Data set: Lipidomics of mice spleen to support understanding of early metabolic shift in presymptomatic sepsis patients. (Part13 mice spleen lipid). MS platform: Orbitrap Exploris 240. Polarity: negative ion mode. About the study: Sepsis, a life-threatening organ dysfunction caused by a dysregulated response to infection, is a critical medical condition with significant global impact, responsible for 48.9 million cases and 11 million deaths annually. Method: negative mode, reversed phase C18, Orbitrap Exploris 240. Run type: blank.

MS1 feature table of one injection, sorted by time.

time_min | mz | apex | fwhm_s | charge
0.54 | 219.845 | 1.0e6 | 11 | -
0.54 | 221.842 | 6.8e5 | 16 | -
0.54 | 255.822 | 5.9e5 | 3 | -
0.54 | 257.819 | 4.8e5 | 3 | -
0.54 | 259.816 | 2.2e5 | 3 | -
0.54 | 221.889 | 1.5e5 | 5 | -
0.54 | 341.912 | 1.5e5 | 3 | -
0.54 | 339.916 | 1.4e5 | 3 | -
0.54 | 223.839 | 1.2e5 | 13 | -
0.55 | 209.834 | 5.3e5 | 4 | -
0.55 | 216.822 | 4.8e5 | 2 | -
0.55 | 219.892 | 2.0e5 | 4 | -
0.55 | 239.828 | 1.7e5 | 3 | -
0.55 | 362.922 | 1.4e5 | 2 | -
0.56 | 228.846 | 1.0e6 | 3 | -
0.56 | 242.898 | 7.9e5 | 3 | -
0.56 | 230.843 | 6.6e5 | 3 | -
0.56 | 206.855 | 6.5e5 | 3 | -
0.56 | 244.895 | 4.9e5 | 3 | -
0.56 | 265.904 | 4.9e5 | 3 | -
0.56 | 278.828 | 3.1e5 | 3 | -
0.56 | 280.825 | 2.3e5 | 3 | -
0.56 | 242.852 | 2.1e5 | 3 | -
0.56 | 232.840 | 1.4e5 | 3 | -
0.56 | 246.892 | 1.1e5 | 3 | -
0.57 | 252.927 | 1.4e5 | 5 | -
0.57 | 280.952 | 1.4e5 | 3 | -
0.58 | 310.931 | 1.8e5 | 16 | -
0.58 | 378.918 | 1.2e5 | 7 | -
0.58 | 219.863 | 1.2e5 | 5 | -
0.58 | 205.847 | 1.1e5 | 3 | -
0.59 | 221.975 | 1.6e5 | 2 | -
0.61 | 341.048 | 2.1e5 | 8 | -
0.61 | 204.974 | 1.5e5 | 9 | -
0.61 | 252.997 | 1.3e5 | 8 | -
0.61 | 255.770 | 1.2e5 | 8 | -
0.63 | 291.885 | 5.0e5 | 5 | -
0.63 | 282.989 | 4.1e5 | 5 | -
0.63 | 293.882 | 3.5e5 | 5 | -
0.63 | 301.914 | 2.6e5 | 6 | -
0.63 | 300.999 | 1.9e5 | 5 | -
0.63 | 339.887 | 1.5e5 | 4 | -
0.63 | 315.911 | 1.1e5 | 5 | -
0.63 | 303.911 | 1.1e5 | 6 | -
0.64 | 327.862 | 2.7e5 | 5 | -
0.64 | 388.910 | 2.2e5 | 3 | -
0.64 | 337.890 | 2.0e5 | 5 | -
0.64 | 373.934 | 1.8e5 | 4 | 1
0.64 | 312.912 | 1.4e5 | 5 | -
0.64 | 346.018 | 1.3e5 | 10 | -
0.64 | 322.941 | 1.2e5 | 5 | -
0.64 | 343.941 | 1.1e5 | 5 | -
0.64 | 296.987 | 1.1e5 | 4 | -
0.64 | 331.856 | 1.1e5 | 5 | -
0.65 | 459.998 | 1.1e6 | 3 | 1
0.65 | 301.931 | 9.0e5 | 5 | 1
0.65 | 535.996 | 8.6e5 | 4 | 1
0.65 | 339.955 | 7.4e5 | 5 | 1
0.65 | 224.027 | 4.7e5 | 5 | -
0.65 | 342.992 | 3.5e5 | 5 | 1
0.65 | 225.025 | 3.4e5 | 5 | -
0.65 | 325.017 | 2.7e5 | 5 | -
0.65 | 255.945 | 2.5e5 | 5 | -
0.65 | 254.937 | 2.5e5 | 5 | -
0.65 | 403.031 | 2.4e5 | 4 | -
0.65 | 369.897 | 2.4e5 | 5 | -
0.65 | 421.956 | 2.1e5 | 5 | 1
0.65 | 297.939 | 2.0e5 | 5 | -
0.65 | 297.022 | 2.0e5 | 5 | -
0.65 | 431.045 | 1.8e5 | 3 | -
0.65 | 431.985 | 1.7e5 | 3 | -
0.65 | 398.939 | 1.6e5 | 5 | -
0.65 | 355.009 | 1.5e5 | 5 | -
0.65 | 479.029 | 1.4e5 | 3 | -
0.65 | 497.954 | 1.4e5 | 4 | -
0.65 | 257.942 | 1.4e5 | 5 | -
0.65 | 327.015 | 1.4e5 | 5 | -
0.65 | 387.000 | 1.4e5 | 5 | -
0.65 | 352.933 | 1.4e5 | 4 | -
0.65 | 327.932 | 1.3e5 | 5 | -
0.65 | 265.973 | 1.2e5 | 5 | -
0.65 | 424.995 | 1.1e5 | 4 | -
0.65 | 361.916 | 1.1e5 | 4 | -
0.65 | 495.975 | 1.1e5 | 4 | -
0.66 | 291.903 | 1.0e6 | 5 | 1
0.66 | 385.961 | 4.7e5 | 5 | 1
0.66 | 225.008 | 3.5e5 | 5 | -
0.66 | 355.047 | 3.3e5 | 3 | -
0.66 | 319.080 | 2.8e5 | 5 | -
0.66 | 349.916 | 2.6e5 | 4 | -
0.66 | 242.176 | 2.3e5 | 4 | -
0.66 | 253.015 | 2.2e5 | 5 | -
0.66 | 290.905 | 2.1e5 | 5 | -
0.66 | 241.039 | 1.9e5 | 3 | -
0.66 | 419.977 | 1.8e5 | 3 | -
0.66 | 327.976 | 1.4e5 | 6 | -
0.66 | 638.834 | 1.4e5 | 16 | -
0.66 | 247.963 | 1.3e5 | 4 | -
0.66 | 461.977 | 1.2e5 | 4 | -
0.66 | 287.910 | 1.2e5 | 5 | -
0.67 | 610.015 | 2.1e5 | 5 | 1
0.68 | 479.944 | 1.2e5 | 5 | -
0.69 | 230.766 | 1.1e5 | 8 | -
0.70 | 534.017 | 1.6e5 | 4 | -
0.70 | 490.993 | 1.2e5 | 5 | -
0.71 | 210.950 | 6.2e5 | 12 | -
0.71 | 256.955 | 5.4e5 | 13 | -
0.71 | 439.922 | 5.3e5 | 3 | -
0.71 | 441.919 | 3.5e5 | 5 | -
0.71 | 407.940 | 2.3e5 | 5 | -
0.71 | 426.952 | 2.0e5 | 3 | -
0.71 | 401.950 | 2.0e5 | 3 | 1
0.72 | 684.034 | 3.1e5 | 2 | -
0.72 | 433.006 | 2.0e5 | 4 | -
0.74 | 299.044 | 1.2e6 | 3 | 1
0.74 | 609.036 | 6.5e5 | 5 | -
0.74 | 317.037 | 4.4e5 | 3 | -
0.74 | 374.244 | 3.3e5 | 3 | -
0.74 | 429.050 | 3.0e5 | 3 | -
0.74 | 310.870 | 1.9e5 | 11 | -
0.75 | 311.169 | 7.6e5 | 3 | 1
0.75 | 315.058 | 6.5e5 | 3 | 1
0.75 | 325.184 | 5.8e5 | 5 | -
0.75 | 373.045 | 4.8e5 | 3 | -
0.75 | 578.033 | 4.2e5 | 3 | -
0.75 | 339.200 | 4.0e5 | 3 | -
0.75 | 420.250 | 3.8e5 | 3 | -
0.75 | 529.166 | 3.7e5 | 3 | -
0.75 | 502.859 | 3.2e5 | 14 | -
0.75 | 548.091 | 2.9e5 | 3 | -
0.75 | 493.242 | 2.8e5 | 12 | -
0.75 | 353.013 | 2.6e5 | 4 | -
0.75 | 424.936 | 2.6e5 | 5 | -
0.75 | 677.222 | 2.2e5 | 4 | -
0.75 | 406.011 | 2.0e5 | 5 | -
0.75 | 558.119 | 1.7e5 | 3 | -
0.75 | 227.494 | 1.4e5 | 12 | -
0.75 | 431.967 | 1.2e5 | 5 | -
0.76 | 226.006 | 9.1e5 | 3 | -
0.76 | 381.987 | 8.4e5 | 5 | 1
0.76 | 240.059 | 6.6e5 | 4 | -
0.76 | 227.005 | 6.2e5 | 3 | -
0.76 | 241.056 | 5.3e5 | 4 | -
0.76 | 421.226 | 4.6e5 | 4 | -
0.76 | 351.034 | 4.1e5 | 4 | -
0.76 | 338.984 | 4.0e5 | 5 | -
0.76 | 404.150 | 3.8e5 | 3 | -
0.76 | 339.056 | 3.8e5 | 5 | -
0.76 | 513.940 | 2.3e5 | 10 | -
0.76 | 375.024 | 2.1e5 | 4 | -
0.76 | 542.056 | 2.0e5 | 3 | -
0.76 | 384.950 | 1.3e5 | 5 | -
0.76 | 426.933 | 1.1e5 | 5 | -
0.76 | 316.887 | 1.1e5 | 6 | -
0.77 | 321.982 | 1.2e6 | 5 | 1
0.77 | 433.964 | 1.2e6 | 5 | 1
0.77 | 459.980 | 4.0e5 | 5 | 1
0.77 | 610.035 | 3.1e5 | 5 | 1
0.77 | 476.011 | 2.6e5 | 5 | -
0.77 | 203.074 | 2.4e5 | 7 | -
0.77 | 506.082 | 2.3e5 | 3 | -
0.77 | 339.992 | 2.2e5 | 5 | -
0.77 | 670.251 | 2.2e5 | 3 | -
0.77 | 369.080 | 1.9e5 | 5 | -
0.77 | 456.991 | 1.7e5 | 4 | -
0.77 | 523.028 | 1.5e5 | 3 | -
0.77 | 387.959 | 1.4e5 | 5 | -
0.77 | 378.857 | 1.3e5 | 9 | -
0.77 | 581.927 | 1.3e5 | 7 | -
0.78 | 423.935 | 8.9e5 | 5 | -
0.78 | 530.042 | 8.8e5 | 5 | 1
0.78 | 265.148 | 8.2e5 | 4 | -
0.78 | 405.011 | 7.1e5 | 5 | -
0.78 | 203.087 | 6.9e5 | 8 | -
0.78 | 449.951 | 6.3e5 | 4 | -
0.78 | 399.035 | 5.8e5 | 5 | 1
0.78 | 451.948 | 3.4e5 | 5 | -
0.78 | 398.035 | 2.4e5 | 5 | -
0.78 | 330.953 | 2.4e5 | 5 | -
0.78 | 248.900 | 2.2e5 | 6 | -
0.78 | 301.006 | 1.8e5 | 5 | -
0.78 | 201.071 | 1.6e5 | 8 | -
0.78 | 465.982 | 1.3e5 | 4 | -
0.79 | 371.958 | 1.0e6 | 6 | 1
0.79 | 327.034 | 6.4e5 | 5 | 1
0.79 | 396.959 | 6.4e5 | 6 | 1
0.79 | 328.955 | 5.0e5 | 5 | -
0.79 | 377.946 | 4.7e5 | 6 | 1
0.79 | 425.932 | 4.6e5 | 5 | -
0.79 | 371.041 | 3.7e5 | 6 | -
0.79 | 386.931 | 3.6e5 | 5 | 1
0.79 | 451.969 | 3.4e5 | 6 | -
0.79 | 361.929 | 2.8e5 | 4 | -
0.79 | 232.764 | 2.7e5 | 78 | -
0.79 | 461.019 | 2.3e5 | 3 | -
0.79 | 423.016 | 2.2e5 | 5 | -
0.79 | 400.972 | 2.1e5 | 7 | -
0.79 | 373.062 | 1.8e5 | 5 | -
0.79 | 427.990 | 1.5e5 | 8 | -
0.79 | 505.048 | 1.5e5 | 5 | -
0.79 | 660.222 | 1.2e5 | 3 | -
0.80 | 367.918 | 5.9e5 | 7 | 1
0.80 | 682.055 | 3.3e5 | 5 | -
0.80 | 683.055 | 2.4e5 | 5 | -
0.81 | 572.010 | 2.7e5 | 5 | -
0.81 | 417.961 | 2.4e5 | 7 | -
0.81 | 566.017 | 1.9e5 | 2 | -
0.81 | 463.911 | 1.3e5 | 3 | -
0.82 | 399.901 | 1.1e6 | 4 | 1
0.82 | 429.987 | 1.0e6 | 4 | 1
0.82 | 603.991 | 9.5e5 | 3 | 1
0.82 | 371.065 | 8.3e5 | 5 | 1
0.82 | 818.110 | 8.0e5 | 3 | 1
0.82 | 285.065 | 6.3e5 | 3 | -
0.82 | 401.993 | 4.4e5 | 4 | 1
0.82 | 283.067 | 3.9e5 | 3 | -
0.82 | 622.051 | 3.8e5 | 3 | 1
0.82 | 607.986 | 3.2e5 | 3 | 1
0.82 | 367.987 | 2.5e5 | 3 | -
0.82 | 637.026 | 1.9e5 | 3 | -
0.82 | 444.040 | 1.8e5 | 3 | -
0.82 | 471.938 | 1.8e5 | 3 | -
0.82 | 414.011 | 1.6e5 | 3 | -
0.82 | 565.012 | 1.4e5 | 6 | -
0.82 | 593.097 | 1.3e5 | 3 | -
0.82 | 535.110 | 1.1e5 | 3 | -
0.83 | 487.993 | 8.3e5 | 7 | 1
0.83 | 415.086 | 6.1e5 | 4 | 1
0.83 | 451.016 | 5.6e5 | 3 | -
0.83 | 413.923 | 5.3e5 | 3 | 1
0.83 | 612.024 | 4.6e5 | 3 | 1
0.83 | 391.964 | 4.6e5 | 4 | -
0.83 | 459.912 | 2.7e5 | 3 | -
0.83 | 434.010 | 2.6e5 | 3 | -
0.83 | 407.932 | 2.5e5 | 4 | 1
0.83 | 469.021 | 2.4e5 | 4 | -
0.83 | 445.041 | 2.2e5 | 3 | -
0.83 | 432.936 | 1.8e5 | 3 | -
0.83 | 393.961 | 1.7e5 | 3 | -
0.83 | 422.908 | 1.6e5 | 3 | -
0.84 | 477.964 | 1.1e6 | 6 | 1
0.84 | 530.087 | 8.1e5 | 3 | 1
0.84 | 511.162 | 5.3e5 | 3 | 1
0.84 | 540.115 | 5.1e5 | 3 | 1
0.84 | 469.941 | 3.9e5 | 4 | -
0.84 | 461.909 | 2.2e5 | 3 | -
0.84 | 684.054 | 1.7e5 | 4 | -
0.84 | 423.982 | 1.3e5 | 3 | -
0.85 | 325.996 | 7.4e5 | 3 | -
0.85 | 336.025 | 4.9e5 | 3 | -
0.85 | 327.993 | 4.7e5 | 3 | -
0.85 | 346.054 | 3.0e5 | 3 | -
0.85 | 414.995 | 2.6e5 | 5 | -
0.85 | 338.022 | 2.2e5 | 3 | -
0.85 | 309.174 | 2.1e5 | 3 | -
0.85 | 494.109 | 1.9e5 | 4 | -
0.88 | 299.026 | 7.8e5 | 5 | 1
0.88 | 642.033 | 7.5e5 | 3 | 1
0.88 | 421.226 | 3.2e5 | 3 | -
0.88 | 569.130 | 2.2e5 | 2 | -
0.89 | 441.937 | 1.2e6 | 4 | 1
0.89 | 445.976 | 8.9e5 | 5 | 1
0.89 | 451.966 | 8.8e5 | 4 | 1
0.89 | 606.057 | 8.7e5 | 4 | 1
0.89 | 470.978 | 7.2e5 | 4 | 1
0.89 | 313.078 | 6.4e5 | 4 | -
0.89 | 497.954 | 6.0e5 | 4 | 1
0.89 | 460.949 | 5.3e5 | 4 | 1
0.89 | 456.005 | 4.9e5 | 4 | -
0.89 | 507.983 | 4.8e5 | 4 | 1
0.89 | 297.047 | 4.8e5 | 5 | -
0.89 | 473.054 | 4.3e5 | 4 | 1
0.89 | 497.034 | 4.0e5 | 4 | 1
0.89 | 525.988 | 3.9e5 | 4 | 1
0.89 | 697.127 | 3.6e5 | 2 | -
0.89 | 678.081 | 3.3e5 | 3 | -
0.89 | 396.001 | 3.3e5 | 3 | 1
0.89 | 716.052 | 3.2e5 | 3 | -
0.89 | 401.052 | 2.9e5 | 3 | -
0.89 | 756.073 | 2.9e5 | 3 | 1
0.89 | 445.059 | 2.7e5 | 4 | 1
0.89 | 479.030 | 2.5e5 | 4 | 1
0.89 | 515.960 | 2.4e5 | 4 | -
0.89 | 474.992 | 2.2e5 | 5 | -
0.89 | 472.055 | 1.7e5 | 4 | -
0.89 | 491.979 | 1.6e5 | 4 | -
0.89 | 403.048 | 1.5e5 | 3 | -
0.89 | 464.962 | 1.4e5 | 4 | -
0.90 | 740.042 | 2.2e5 | 2 | -
0.90 | 517.957 | 1.4e5 | 7 | -
0.90 | 353.200 | 1.4e5 | 3 | -
0.90 | 475.916 | 1.2e5 | 4 | -
0.90 | 489.829 | 1.1e5 | 14 | -
0.91 | 489.014 | 2.8e5 | 3 | 1
0.91 | 535.019 | 1.5e5 | 5 | -
0.92 | 209.013 | 1.2e6 | 3 | -
0.92 | 666.060 | 9.5e5 | 3 | 1
0.92 | 427.921 | 2.2e5 | 3 | 1
0.92 | 210.012 | 1.8e5 | 3 | -
0.92 | 431.961 | 1.6e5 | 3 | -
0.92 | 387.037 | 1.1e5 | 3 | -
0.93 | 456.963 | 1.7e5 | 3 | -
0.93 | 446.934 | 1.7e5 | 3 | -
0.94 | 229.921 | 1.1e5 | 12 | -
0.95 | 473.074 | 2.1e5 | 5 | 1
0.96 | 491.998 | 1.7e5 | 3 | -
0.96 | 204.974 | 1.6e5 | 8 | -
0.97 | 293.179 | 2.1e5 | 3 | -
0.97 | 402.974 | 1.2e5 | 6 | -
1.00 | 551.983 | 3.6e5 | 5 | -
1.00 | 562.012 | 3.2e5 | 5 | 1
1.00 | 553.981 | 2.1e5 | 7 | -
1.00 | 233.155 | 1.2e5 | 11 | -
1.00 | 303.939 | 1.1e5 | 9 | -
1.01 | 517.967 | 2.4e5 | 3 | -
1.02 | 489.050 | 7.6e5 | 4 | 1
1.02 | 507.975 | 5.7e5 | 3 | 1
1.02 | 533.058 | 3.4e5 | 5 | 1
1.02 | 359.083 | 3.0e5 | 3 | 1
1.02 | 499.943 | 2.7e5 | 3 | 1
1.02 | 716.053 | 1.7e5 | 4 | -
1.02 | 519.006 | 1.6e5 | 5 | 1
1.02 | 493.923 | 1.3e5 | 4 | -
1.02 | 473.919 | 1.3e5 | 3 | -
1.02 | 475.917 | 1.3e5 | 3 | -
1.02 | 498.948 | 1.2e5 | 3 | -
1.02 | 718.050 | 1.1e5 | 3 | -
1.03 | 207.837 | 3.5e5 | 11 | -
1.03 | 518.003 | 2.4e5 | 3 | -
1.03 | 552.984 | 1.6e5 | 9 | -
1.03 | 257.819 | 1.3e5 | 12 | -
1.03 | 207.976 | 1.3e5 | 27 | -
1.03 | 239.949 | 1.2e5 | 9 | -
1.04 | 475.053 | 2.0e5 | 5 | -
1.05 | 533.998 | 6.5e5 | 3 | -
1.05 | 517.935 | 6.3e5 | 3 | -
1.05 | 477.050 | 2.2e5 | 3 | -
1.06 | 425.053 | 7.6e5 | 3 | 1
1.06 | 801.138 | 5.2e5 | 3 | 1
1.06 | 754.094 | 3.2e5 | 3 | 1
1.06 | 321.904 | 1.6e5 | 92 | -
1.07 | 203.087 | 6.2e5 | 5 | -
1.07 | 553.049 | 4.0e5 | 4 | 1
1.07 | 475.071 | 3.9e5 | 4 | 1
1.07 | 600.007 | 2.9e5 | 5 | 1
1.07 | 817.052 | 2.1e5 | 4 | -
1.07 | 565.998 | 1.8e5 | 5 | -
1.07 | 546.996 | 1.7e5 | 5 | -
1.07 | 555.969 | 1.6e5 | 4 | -
1.07 | 423.074 | 1.5e5 | 3 | -
1.07 | 575.969 | 1.3e5 | 3 | -
1.07 | 872.120 | 1.1e5 | 3 | -
1.08 | 507.939 | 9.7e5 | 4 | 1
1.08 | 814.061 | 7.6e5 | 3 | 1
1.08 | 571.973 | 7.2e5 | 5 | 1
1.08 | 582.002 | 7.0e5 | 4 | 1
1.08 | 547.073 | 5.6e5 | 5 | 1
1.08 | 509.966 | 5.3e5 | 5 | 1
1.08 | 530.023 | 5.3e5 | 5 | 1
1.08 | 571.053 | 4.6e5 | 5 | -
1.08 | 826.116 | 4.0e5 | 3 | -
1.08 | 827.117 | 3.7e5 | 3 | -
1.08 | 470.020 | 3.5e5 | 3 | 1
1.08 | 519.078 | 2.7e5 | 4 | 1
1.08 | 546.074 | 2.3e5 | 4 | -
1.08 | 203.074 | 2.2e5 | 4 | -
1.08 | 549.010 | 2.2e5 | 5 | -
1.08 | 201.071 | 1.7e5 | 5 | -
1.08 | 487.022 | 1.3e5 | 2 | -
1.08 | 790.071 | 1.1e5 | 3 | -
1.10 | 519.995 | 8.6e5 | 5 | 1
1.10 | 534.968 | 6.5e5 | 5 | 1
1.10 | 497.910 | 5.1e5 | 5 | 1
1.10 | 538.981 | 1.7e5 | 5 | -
1.10 | 852.036 | 1.3e5 | 3 | -
1.11 | 544.997 | 7.4e5 | 5 | 1
1.11 | 547.939 | 3.9e5 | 5 | 1
1.11 | 589.979 | 2.9e5 | 6 | 1
1.11 | 339.200 | 2.7e5 | 10 | 1
1.11 | 419.050 | 1.4e5 | 4 | -
1.11 | 230.766 | 1.4e5 | 45 | -
1.11 | 489.829 | 1.1e5 | 18 | -
1.14 | 551.983 | 4.0e5 | 7 | -
1.14 | 533.058 | 3.7e5 | 8 | 1
1.14 | 562.012 | 2.4e5 | 7 | 1
1.16 | 231.917 | 1.1e5 | 17 | -
1.17 | 215.868 | 3.2e5 | 18 | -
1.17 | 609.038 | 2.8e5 | 4 | 1
1.17 | 299.002 | 1.9e5 | 19 | -
1.17 | 617.934 | 1.2e5 | 3 | -
1.17 | 619.931 | 1.1e5 | 3 | 1
1.18 | 229.921 | 1.5e5 | 17 | -
1.18 | 225.897 | 1.4e5 | 32 | -
1.19 | 204.974 | 1.6e5 | 17 | -
1.19 | 551.051 | 1.1e5 | 5 | 1
1.21 | 229.874 | 1.6e5 | 17 | -
1.22 | 297.047 | 3.1e5 | 3 | -
1.22 | 261.892 | 1.1e5 | 17 | -
1.23 | 257.819 | 1.5e5 | 18 | -
1.24 | 626.002 | 2.1e5 | 5 | 1
